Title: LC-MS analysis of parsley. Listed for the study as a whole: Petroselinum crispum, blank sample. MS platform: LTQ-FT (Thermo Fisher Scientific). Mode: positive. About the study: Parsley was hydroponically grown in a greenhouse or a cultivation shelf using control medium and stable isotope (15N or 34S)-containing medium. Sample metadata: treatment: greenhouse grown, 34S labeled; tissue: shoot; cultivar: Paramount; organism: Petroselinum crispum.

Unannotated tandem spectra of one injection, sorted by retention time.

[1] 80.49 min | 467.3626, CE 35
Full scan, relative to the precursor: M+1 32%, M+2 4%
intense (25-100%): 234.228. moderate (5-25%): 449.347.

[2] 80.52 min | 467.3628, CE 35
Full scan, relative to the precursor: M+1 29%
intense (25-100%): 234.144. moderate (5-25%): 449.401.

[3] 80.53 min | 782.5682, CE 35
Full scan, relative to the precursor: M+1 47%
intense (25-100%): 504.282; 522.504; 503.384; 643.329; 521.310; 502.319. moderate (5-25%): 616.707; 659.330; 313.271; 737.632; 482.284; 686.652; 434.394; 600.559; 583.578; 520.326; 601.633; 741.618.

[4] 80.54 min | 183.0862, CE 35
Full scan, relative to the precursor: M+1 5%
intense (25-100%): 164.934; 146.947. moderate (5-25%): 128.963. faint (0-5%): 123.100.

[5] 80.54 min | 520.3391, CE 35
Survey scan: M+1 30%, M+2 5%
intense (25-100%): 184.039; 504.510; 185.024; 186.011. moderate (5-25%): 503.514; 502.326.

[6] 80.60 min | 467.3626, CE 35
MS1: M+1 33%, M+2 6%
intense (25-100%): 234.117.

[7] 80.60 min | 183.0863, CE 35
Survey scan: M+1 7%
intense (25-100%): 164.931; 147.037. moderate (5-25%): 128.881; 141.990. faint (0-5%): 123.056.

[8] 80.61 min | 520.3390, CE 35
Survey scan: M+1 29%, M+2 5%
intense (25-100%): 504.388; 183.980; 185.050; 186.135. faint (0-5%): 502.384.

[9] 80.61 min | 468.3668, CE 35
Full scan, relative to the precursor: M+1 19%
intense (25-100%): 235.119; 234.169. faint (0-5%): 414.962; 450.392.

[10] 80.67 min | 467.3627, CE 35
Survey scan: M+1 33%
intense (25-100%): 234.233; 235.177; 450.360. moderate (5-25%): 454.147; 352.303; 305.254; 418.924; 368.252; 420.277; 407.112. faint (0-5%): 380.467; 285.865; 432.158.

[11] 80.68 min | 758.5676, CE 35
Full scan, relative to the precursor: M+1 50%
intense (25-100%): 704.802; 502.474; 739.984; 713.975; 496.327; 478.100; 740.740; 543.575; 561.475; 526.311; 726.719; 749.319; 673.365; 656.544. moderate (5-25%): 525.364; 539.801; 616.763; 372.891.

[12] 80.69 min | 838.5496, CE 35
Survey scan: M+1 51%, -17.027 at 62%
intense (25-100%): 313.210; 541.255; 575.493; 337.304; 565.310. moderate (5-25%): 803.402; 593.352; 821.354; 467.158; 331.103; 576.463. faint (0-5%): 491.223.
